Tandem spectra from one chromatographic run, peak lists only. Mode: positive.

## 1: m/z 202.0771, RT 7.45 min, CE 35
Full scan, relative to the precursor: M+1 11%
mass	Relative (%)
202.0769	100
58.0647	4
111.1274	3
169.9563	3

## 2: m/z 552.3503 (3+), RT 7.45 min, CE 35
mass	Relative (%)
173.4623	100
177.1118	43
221.1366	38
396.8734	30
354.7119	29
415.0215	28
464.4373	28
491.5630	27
214.6747	27
249.6631	27
229.2142	27
265.0742	26
445.0783	25
178.6645	25

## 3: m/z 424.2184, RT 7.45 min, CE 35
mass	Relative (%)
89.0592	100
239.1482	86
70.0648	83
145.0967	60
297.0320	59
107.9996	56
263.9601	55
247.8432	54
399.0843	52
419.7784	52
68.0879	51
250.1995	49

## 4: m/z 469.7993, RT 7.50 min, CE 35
mass	Relative (%)
89.0593	100
70.0648	91
133.0852	78
83.0714	60
203.7884	59
103.1421	59
208.2456	55
110.1280	55

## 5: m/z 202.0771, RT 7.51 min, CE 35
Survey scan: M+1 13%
mass	Relative (%)
202.0769	100
86.0961	7
70.0649	4
98.0596	4
144.9205	4
102.0911	4
55.0540	4
139.1691	3
164.9556	3
89.8642	3

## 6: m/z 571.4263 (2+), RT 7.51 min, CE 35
mass	Relative (%)
133.0851	100
147.3560	49
147.3650	46
173.4590	42
428.7614	40
177.1113	32
605.0199	29
585.0311	29
506.1306	28
452.9764	28
444.7396	28
339.6508	26
219.8236	26
293.1464	25

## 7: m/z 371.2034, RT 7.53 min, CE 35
mass	Relative (%)
371.2039	100
98.0596	41
89.0594	37
70.0647	36
126.0544	17
231.1371	17

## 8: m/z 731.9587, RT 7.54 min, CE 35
mass	Relative (%)
89.0600	100
133.0864	77
87.0441	41
177.1126	39
344.7055	24
681.9773	23
500.8452	22
283.7486	21
147.1884	21
441.2766	20
595.7139	20
268.8388	20
454.3338	20
357.1778	19

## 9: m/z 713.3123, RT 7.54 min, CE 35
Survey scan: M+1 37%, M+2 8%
mass	Relative (%)
136.0761	100
137.0794	31
223.1084	21
89.0599	20
533.2456	20
133.0862	16
458.2138	16
457.2115	12
87.0441	12
476.2238	10
532.2391	9
243.1522	9
481.9557	9
448.2263	9

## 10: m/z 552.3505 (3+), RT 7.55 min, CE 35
mass	Relative (%)
535.4551	100
173.4583	78
177.1113	67
147.3569	63
147.3668	55
147.3476	48
908.7578	46
914.8560	45
758.3326	45
409.4055	44
868.4829	43
371.3843	39
404.3835	37
221.1366	37

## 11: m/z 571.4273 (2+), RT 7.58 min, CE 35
mass	Relative (%)
133.0853	100
173.4649	46
563.4187	38
177.1118	33
575.8597	30
829.5396	27
465.1904	27
308.9414	26
547.4885	25
1091.8165	25
541.0815	25
464.0361	25
469.8641	25
162.2458	24

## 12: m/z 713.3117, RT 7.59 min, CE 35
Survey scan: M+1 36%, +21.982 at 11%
mass	Relative (%)
136.0761	100
137.0795	27
533.2454	20
223.1086	17
458.2147	15
448.2294	10
403.1716	9
430.2192	9
476.2246	8
532.2427	7
89.0599	6
225.1247	6
457.2117	6
447.2269	6

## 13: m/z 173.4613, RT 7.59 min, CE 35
mass	Relative (%)
114.0545	100
86.0596	90
78.1063	46
97.9942	34
157.1353	33

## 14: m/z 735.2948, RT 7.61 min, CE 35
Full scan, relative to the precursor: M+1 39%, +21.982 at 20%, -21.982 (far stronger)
mass	Relative (%)
735.2943	100
572.2313	36
515.2084	6
554.2180	6
89.0594	5
658.1787	5
581.9086	4
413.1042	4
680.5351	4
352.1474	4
495.7133	4
297.1694	4
143.8341	3
136.9431	3

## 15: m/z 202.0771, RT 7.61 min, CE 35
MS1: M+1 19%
mass	Relative (%)
202.0770	100
102.0911	6
191.2131	3
68.0355	3
97.0205	3

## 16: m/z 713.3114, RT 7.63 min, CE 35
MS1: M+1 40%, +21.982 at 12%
mass	Relative (%)
136.0761	100
137.0794	26
89.0599	21
533.2459	21
223.1077	16
448.2276	15
458.2123	15
133.0861	14
177.1126	11
207.1105	10
429.2167	9
239.1033	9
430.2164	9
403.1710	9

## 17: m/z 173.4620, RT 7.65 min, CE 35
mass	Relative (%)
141.9818	100
96.9200	84
50.9728	81
72.0029	78

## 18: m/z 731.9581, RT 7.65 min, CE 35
mass	Relative (%)
89.0599	100
133.0863	83
87.0440	33
177.1125	24
221.1385	20
93.1101	18
358.9818	17
242.9953	16
215.0692	16
247.7904	16
264.7089	15
102.8738	15

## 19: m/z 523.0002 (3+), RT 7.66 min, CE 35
mass	Relative (%)
173.4628	100
133.0853	21
177.1114	14
688.4894	14
221.1373	13
233.7278	13
616.0946	12
181.7079	12
657.8604	12
157.4240	12
226.4063	11
171.9483	11
170.1473	10
156.1403	9

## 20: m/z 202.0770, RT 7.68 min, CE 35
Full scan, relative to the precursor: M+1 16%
mass	Relative (%)
202.0770	100
102.0908	4
164.9682	3
58.9053	3

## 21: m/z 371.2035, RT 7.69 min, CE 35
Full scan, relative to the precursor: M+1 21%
mass	Relative (%)
371.2031	100
70.0647	84
89.0593	60
218.8860	38
240.9451	32
138.9896	31
84.8672	30
143.0055	30
298.3693	29
132.0955	28
104.1075	26
133.0848	26
73.9592	24

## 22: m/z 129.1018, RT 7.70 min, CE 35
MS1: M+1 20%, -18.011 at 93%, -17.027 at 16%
mass	Relative (%)
70.0648	100
129.1017	13
55.9341	6
50.9476	5
125.0747	4

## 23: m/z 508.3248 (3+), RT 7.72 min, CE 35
mass	Relative (%)
133.0852	100
491.4305	96
173.4597	64
184.0724	62
756.6193	59
756.9933	56
1476.7622	54
727.9451	53
636.0855	47
323.7404	46
744.4335	46
330.7772	45
211.7125	44
248.1997	44

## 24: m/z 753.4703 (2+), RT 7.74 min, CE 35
mass	Relative (%)
133.0852	100
147.3608	95
177.1114	91
147.3432	79
147.3520	76
221.1370	76
147.3703	62
1157.5861	59
822.2510	55
173.4635	55
920.8455	54
732.0404	51
415.2503	50
232.5440	48

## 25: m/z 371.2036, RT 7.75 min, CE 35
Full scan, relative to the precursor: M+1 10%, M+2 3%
mass	Relative (%)
371.2030	100
70.0647	67
141.0218	16
298.9643	14
193.9871	12
104.9583	11

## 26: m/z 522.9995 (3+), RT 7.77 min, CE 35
mass	Relative (%)
173.4593	100
133.0853	75
221.1386	40
957.4885	38
1129.9174	37
431.5731	35
1313.0592	32
343.8910	32
557.4246	32
509.3204	31
177.1107	31
1170.8489	31
722.6913	30
439.1017	29

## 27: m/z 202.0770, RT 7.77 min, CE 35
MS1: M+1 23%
mass	Relative (%)
202.0769	100
83.0725	8
102.0910	4
117.8961	3
80.0375	3

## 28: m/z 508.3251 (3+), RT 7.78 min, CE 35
mass	Relative (%)
133.0853	100
491.4290	96
147.3567	88
173.4625	79
177.1116	71
147.3481	69
147.3664	64
498.9673	55
1237.9844	54
581.4211	52
244.1388	50
946.2607	50
1519.7290	49
147.3754	48

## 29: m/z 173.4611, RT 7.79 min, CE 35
mass	Relative (%)
80.7594	100
139.4017	95
155.9761	94
130.0856	93
80.3362	89
86.0596	88
86.2563	88
147.3103	88
88.2712	86
150.4999	79

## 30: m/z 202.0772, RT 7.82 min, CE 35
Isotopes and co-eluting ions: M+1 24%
mass	Relative (%)
202.0771	100
83.0727	7
86.0963	4
58.0647	4
54.8932	3
141.9430	3
90.0166	3

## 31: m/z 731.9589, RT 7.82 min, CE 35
mass	Relative (%)
89.0600	100
133.0864	58
177.1126	36
87.0443	21
239.0877	21
217.8991	20
273.8751	20
685.9307	19
296.7238	19
221.1390	19
435.7020	18
116.8726	16
118.0943	15

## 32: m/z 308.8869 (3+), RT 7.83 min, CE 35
mass	Relative (%)
257.8752	100
160.1322	96
173.4594	68
147.3597	65
147.3503	47
147.3403	42
392.9874	41
167.8799	39
411.3668	38
304.8833	38
369.8822	36
707.0161	34
147.3784	34
481.3103	34

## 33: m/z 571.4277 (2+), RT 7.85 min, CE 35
mass	Relative (%)
173.4594	100
133.0852	20
177.1113	15
249.2076	11
370.8647	11
643.6153	11
740.5807	10
328.4559	10
703.6941	10
358.1589	10
274.0486	9
246.5993	9
198.3896	8
235.5419	8

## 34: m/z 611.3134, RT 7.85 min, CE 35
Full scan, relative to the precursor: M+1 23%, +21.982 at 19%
mass	Relative (%)
243.1442	100
199.0706	96
270.1075	92
89.0592	87
186.1228	79
369.1761	71
426.1968	70
133.0855	37
177.1109	37
310.3092	36
561.3254	34
223.2330	33
171.0752	32
452.1425	32

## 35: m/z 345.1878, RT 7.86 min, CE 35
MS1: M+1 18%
mass	Relative (%)
345.1874	100
70.0648	28
130.0859	19
172.1074	16
326.7069	14
328.2039	14
89.0422	13
105.1416	12
94.0311	12

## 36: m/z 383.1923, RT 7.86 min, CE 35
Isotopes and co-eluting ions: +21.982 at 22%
mass	Relative (%)
70.0647	100
185.1278	75
181.0598	21
304.9022	20
109.9950	18
355.2827	17
166.9366	17
265.9312	17
292.3094	16
263.9430	16

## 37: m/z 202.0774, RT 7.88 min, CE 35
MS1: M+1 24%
mass	Relative (%)
202.0769	100
102.0910	4
144.8133	3

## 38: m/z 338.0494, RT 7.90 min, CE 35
mass	Relative (%)
157.1964	100
105.6594	91
186.1376	89
80.2245	87
126.4531	84
173.4574	84
60.6466	81
65.5186	80
77.2181	80
77.7200	79

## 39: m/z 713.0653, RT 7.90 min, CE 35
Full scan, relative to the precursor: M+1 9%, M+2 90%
mass	Relative (%)
285.0482	100
287.0454	60
179.0413	46
283.0514	43
177.0442	40
338.0513	30
340.0491	26
181.0382	12
89.0599	7
393.0514	7
336.0536	6
230.0477	6
88.0638	5
342.0455	5

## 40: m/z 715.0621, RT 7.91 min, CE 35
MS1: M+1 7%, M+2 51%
mass	Relative (%)
179.0412	100
177.0442	67
287.0453	62
285.0484	55
340.0491	43
181.0383	38
338.0520	28
342.0456	18
289.0413	13
283.0504	11
89.0597	9
280.3017	7
395.7230	6
235.8972	6

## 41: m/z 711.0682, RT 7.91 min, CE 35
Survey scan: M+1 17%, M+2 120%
mass	Relative (%)
285.0483	100
283.0512	75
177.0442	46
338.0518	41
179.0412	30
287.0455	28
336.0546	23
340.0492	13
89.0599	10
177.0351	8
232.0446	7
230.0475	7
88.0636	7
133.0860	5

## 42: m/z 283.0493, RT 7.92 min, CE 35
mass	Relative (%)
173.4593	100
89.0594	29
150.3767	24
137.3103	21
198.0881	21
70.2013	20
164.3801	19
164.7514	18
78.3625	16
84.3814	16

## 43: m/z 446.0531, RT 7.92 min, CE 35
mass	Relative (%)
179.0397	100
88.0631	58
177.0426	34
164.1390	33
241.0893	33
182.1931	32
319.9955	28
320.2141	26
89.1134	26
72.8869	24

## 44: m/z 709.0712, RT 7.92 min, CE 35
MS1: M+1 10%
mass	Relative (%)
177.0442	100
283.0514	61
285.0481	37
179.0412	34
336.0549	33
338.0518	24
461.3385	5
565.8431	4
126.1038	4
479.5822	4
125.8328	4
228.0245	4
125.8381	4
345.7924	4

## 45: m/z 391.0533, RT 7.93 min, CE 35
mass	Relative (%)
305.9066	100
149.0226	94
76.0870	85
321.1169	83
129.1451	78
134.8858	75

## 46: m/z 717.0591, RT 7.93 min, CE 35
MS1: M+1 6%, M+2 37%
mass	Relative (%)
287.0453	100
285.0483	53
179.0412	48
289.0422	47
340.0492	36
342.0461	23
181.0382	23
177.0441	19
338.0515	13
291.0386	6
501.6833	6
234.0406	5
232.0441	5
106.0317	5

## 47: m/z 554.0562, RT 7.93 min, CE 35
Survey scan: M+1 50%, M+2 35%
mass	Relative (%)
179.0400	100
287.0428	97
285.0464	83
177.0428	56
340.0462	43
283.0482	36
338.0470	29
376.4419	27

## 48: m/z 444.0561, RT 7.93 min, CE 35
mass	Relative (%)
88.0632	100
177.0433	65
71.0367	42
179.0396	35
239.1213	29
282.8874	28
158.9863	28
420.3476	28
357.7079	27
108.9986	27
86.0957	27
245.8735	26
111.0684	24
152.8614	23

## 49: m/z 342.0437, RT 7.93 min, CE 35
mass	Relative (%)
161.0830	100
67.0543	90
126.0202	89
78.9358	87
281.9129	86
75.9706	73

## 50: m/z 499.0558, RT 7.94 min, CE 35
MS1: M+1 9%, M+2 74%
mass	Relative (%)
179.0398	100
177.0428	78
88.0632	29
71.0367	25
285.0462	24
90.0602	18
452.1247	14
323.1392	12
174.2260	11
130.0790	11
241.9716	10
223.9774	10

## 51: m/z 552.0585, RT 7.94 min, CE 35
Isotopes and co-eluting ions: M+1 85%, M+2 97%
mass	Relative (%)
285.0463	100
177.0428	91
179.0399	84
283.0487	62
338.0490	29
89.0593	25
336.0508	22
340.0473	20
99.9882	17
516.3675	16
213.0626	14

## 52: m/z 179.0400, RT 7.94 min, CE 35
mass	Relative (%)
73.0280	100
112.0713	95
92.0740	78
66.9755	71

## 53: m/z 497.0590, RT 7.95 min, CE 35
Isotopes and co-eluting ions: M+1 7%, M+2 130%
mass	Relative (%)
177.0428	100
179.0398	59
88.0632	37
283.0491	26
71.0366	19
285.0456	11
176.8143	10
363.9022	10
261.7907	9
394.8304	9
463.4359	9
245.9809	9
200.9967	9
80.1156	9

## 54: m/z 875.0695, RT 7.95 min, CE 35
mass	Relative (%)
810.9446	100
686.4254	96
592.0568	96
610.3092	96
165.0732	92
169.1646	89
495.4052	86
245.7501	85
135.1794	75
113.9987	58

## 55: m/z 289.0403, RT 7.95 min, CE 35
mass	Relative (%)
171.1373	100
57.0696	93
233.1543	46

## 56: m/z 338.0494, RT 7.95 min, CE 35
mass	Relative (%)
96.8907	100
79.0792	94
100.8980	85
92.1153	84
170.9908	83
66.9229	80

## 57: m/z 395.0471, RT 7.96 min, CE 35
mass	Relative (%)
392.8155	100
311.1642	88
110.0584	82
89.0592	80
94.9950	77

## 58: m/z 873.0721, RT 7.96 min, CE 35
mass	Relative (%)
285.0469	100
340.0461	66
660.5118	63
392.0500	63
603.3209	54
612.2366	54
377.8095	54
756.5984	53
283.0484	53
740.2766	53
448.3433	51
329.3629	48
189.1734	46
145.8525	40

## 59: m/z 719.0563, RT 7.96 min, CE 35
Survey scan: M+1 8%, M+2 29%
mass	Relative (%)
287.0453	100
289.0424	79
179.0413	54
285.0482	41
181.0384	37
342.0459	35
340.0488	26
344.0437	20
183.0347	13
177.0437	12
576.2265	9
125.0497	9
87.0128	8
557.0901	8

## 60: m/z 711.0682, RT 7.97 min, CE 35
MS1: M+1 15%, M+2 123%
mass	Relative (%)
285.0483	100
283.0513	67
177.0441	43
179.0412	31
338.0518	30
287.0453	28
336.0551	18
340.0493	14
230.0477	7
232.0446	6
391.0556	4
393.0528	3
88.0636	3

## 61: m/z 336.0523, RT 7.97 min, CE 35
mass	Relative (%)
147.3554	100
147.3646	93
173.4581	83
147.3464	70
147.3833	68
147.3734	63
169.6592	54
130.2846	49
117.2737	47
147.3914	45
147.3374	45
109.1287	43
76.7601	43
61.4486	43

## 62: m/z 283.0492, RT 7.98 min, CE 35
mass	Relative (%)
89.0592	100
63.0197	41
128.1488	37

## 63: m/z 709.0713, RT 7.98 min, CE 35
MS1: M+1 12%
mass	Relative (%)
283.0513	100
285.0484	52
177.0442	46
336.0547	27
338.0517	23
179.0414	15
230.0476	6
88.0637	5
232.0446	4
161.9962	3
520.9704	3

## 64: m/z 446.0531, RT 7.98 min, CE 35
mass	Relative (%)
179.0399	100
88.0632	96
71.0368	59
177.0433	48
284.0750	39
306.0364	38
164.9845	37
102.8910	35

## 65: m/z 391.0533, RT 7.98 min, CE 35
mass	Relative (%)
149.0226	100
388.4452	57
180.8280	50
91.0139	48
242.7579	48
150.8551	46

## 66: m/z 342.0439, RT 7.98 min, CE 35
mass	Relative (%)
173.4593	100
100.5863	15
123.0144	13
163.2296	13
313.3616	12
131.9686	12
90.7979	11
73.4582	11
87.7703	11

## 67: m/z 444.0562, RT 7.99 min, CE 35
mass	Relative (%)
177.0428	100
71.0368	54
88.0631	45
175.9613	32
247.0286	28

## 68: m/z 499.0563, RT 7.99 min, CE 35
mass	Relative (%)
179.0399	100
177.0430	68
88.0632	33
285.0455	30
243.2943	20
71.0367	19
305.3645	15
174.0772	15
181.0370	15
270.7998	14

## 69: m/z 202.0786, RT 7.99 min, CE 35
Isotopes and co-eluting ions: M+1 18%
mass	Relative (%)
202.0770	100
173.4609	35
70.4838	4
98.2350	3
199.3318	3
77.7230	3
124.0677	3
74.5823	3
54.3794	3

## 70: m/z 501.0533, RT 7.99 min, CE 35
mass	Relative (%)
179.0399	100
177.0427	38
181.0372	38
287.0435	29
180.2281	21
416.2835	21
448.0508	20
465.7475	20

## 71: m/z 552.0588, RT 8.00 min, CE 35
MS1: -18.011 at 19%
mass	Relative (%)
285.0463	100
177.0430	82
338.0493	57
89.0592	56
283.0502	53
179.0399	52
133.0857	47
287.0437	40
467.4416	32
280.1268	32
401.7508	32
430.9473	31
373.7303	31
203.1340	31

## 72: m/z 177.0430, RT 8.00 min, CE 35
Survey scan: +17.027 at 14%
mass	Relative (%)
153.9366	100
135.9254	89
80.9452	70
57.0197	70
92.9562	67
94.8987	66
116.0487	63
118.0769	63
76.9106	62

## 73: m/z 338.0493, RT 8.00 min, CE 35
mass	Relative (%)
173.4649	100
173.4555	52
97.2577	14
79.6335	13
64.5824	12
133.4982	12
80.1925	12
77.3420	11
279.4735	11
71.1519	11
134.1645	11

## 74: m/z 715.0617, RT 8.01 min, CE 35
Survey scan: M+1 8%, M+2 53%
mass	Relative (%)
285.0482	100
287.0454	97
179.0412	53
340.0491	32
177.0441	30
283.0515	28
338.0518	28
289.0422	27
181.0382	19
342.0457	15
395.0476	12
232.0433	9
214.8781	8
450.9777	7

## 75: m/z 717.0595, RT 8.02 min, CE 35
mass	Relative (%)
287.0451	100
285.0480	47
181.0384	34
179.0410	31
289.0419	29
342.0458	26
177.0435	21
133.0860	19
579.9738	17
373.9787	16
415.1846	15
687.3744	15
304.2943	15
89.0596	14

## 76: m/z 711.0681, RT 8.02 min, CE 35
mass	Relative (%)
285.0483	100
283.0512	64
89.0598	58
177.0441	46
133.0863	30
287.0441	29
338.0511	26
179.0413	23
87.0443	20
434.9730	20
539.8864	19
311.0884	19
208.8910	16
630.2589	15

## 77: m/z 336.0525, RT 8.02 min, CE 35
mass	Relative (%)
328.7544	100
222.2478	99
316.3384	90
85.0968	85
329.2088	80
125.0499	77

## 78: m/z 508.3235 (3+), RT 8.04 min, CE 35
mass	Relative (%)
147.3588	100
491.4312	93
147.3675	93
173.4635	89
147.3494	83
177.1113	80
133.0853	71
147.3756	63
307.0333	56
147.3324	55
1242.9578	54
851.0400	53
900.4254	50
281.3800	45

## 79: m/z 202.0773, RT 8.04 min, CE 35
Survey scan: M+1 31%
mass	Relative (%)
202.0771	100
200.0297	3
164.9696	3
68.0819	3
65.8854	3
127.9466	3

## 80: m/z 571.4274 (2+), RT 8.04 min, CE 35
mass	Relative (%)
173.4629	100
133.0854	27
1090.8406	20
453.2126	16
351.1805	16
560.8007	15
184.5272	14
166.0957	13
153.9099	12
142.6150	12
119.2237	12
115.2521	11
152.5573	11
114.8919	11

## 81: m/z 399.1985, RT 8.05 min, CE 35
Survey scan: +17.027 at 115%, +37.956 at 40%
mass	Relative (%)
112.8951	100
70.0647	65
197.1806	64
111.0320	60

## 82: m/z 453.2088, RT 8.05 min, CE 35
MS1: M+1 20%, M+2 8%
mass	Relative (%)
453.2089	100
117.0361	3
102.9774	3
332.0628	3
126.0778	3
295.9466	3
283.1588	3
101.0151	3

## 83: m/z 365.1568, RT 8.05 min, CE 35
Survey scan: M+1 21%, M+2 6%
mass	Relative (%)
365.1572	100
112.8953	11
214.1639	8
180.9751	7
199.1257	7
74.0016	6
79.0051	6
97.9984	6

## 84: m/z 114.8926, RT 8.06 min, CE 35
mass	Relative (%)
114.8924	100
72.0804	80
70.0648	64
71.0733	35

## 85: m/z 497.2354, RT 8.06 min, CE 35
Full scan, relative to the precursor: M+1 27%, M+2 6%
mass	Relative (%)
497.2348	100
112.8955	4
443.1434	4
237.8876	3
270.0669	3

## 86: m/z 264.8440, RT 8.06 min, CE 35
mass	Relative (%)
112.8952	100
63.0550	10
204.8219	9
85.0151	9
112.0375	9
197.1103	9
85.8757	8
102.1000	8

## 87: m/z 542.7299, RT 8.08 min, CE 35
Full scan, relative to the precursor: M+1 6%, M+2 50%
mass	Relative (%)
122.9239	100
206.8850	69
290.8461	41

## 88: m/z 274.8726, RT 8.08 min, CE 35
mass	Relative (%)
122.9240	100
217.9355	7
220.7507	7

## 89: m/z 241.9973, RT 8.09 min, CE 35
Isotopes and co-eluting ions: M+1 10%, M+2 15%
mass	Relative (%)
241.9971	100
124.9327	56
227.2165	56
208.8047	52
85.0612	50
149.0083	50
62.8903	48

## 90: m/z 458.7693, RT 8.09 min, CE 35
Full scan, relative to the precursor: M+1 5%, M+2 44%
mass	Relative (%)
122.9239	100
206.8850	56
290.8460	7

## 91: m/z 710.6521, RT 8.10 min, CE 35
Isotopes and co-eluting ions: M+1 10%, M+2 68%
mass	Relative (%)
290.8484	100
122.9249	78
206.8867	64
374.8115	6
458.7733	5
290.8196	3

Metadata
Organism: Homo sapiens
Mass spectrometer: Obitrap ID-X Tribrid
Sample: time: 2-10 days (fresh, pre-placement); material: tibial bone; decomposition stage: Fresh; method: HILIC, positive ESI, metabolomics; clinical group: deceased body donor
Study: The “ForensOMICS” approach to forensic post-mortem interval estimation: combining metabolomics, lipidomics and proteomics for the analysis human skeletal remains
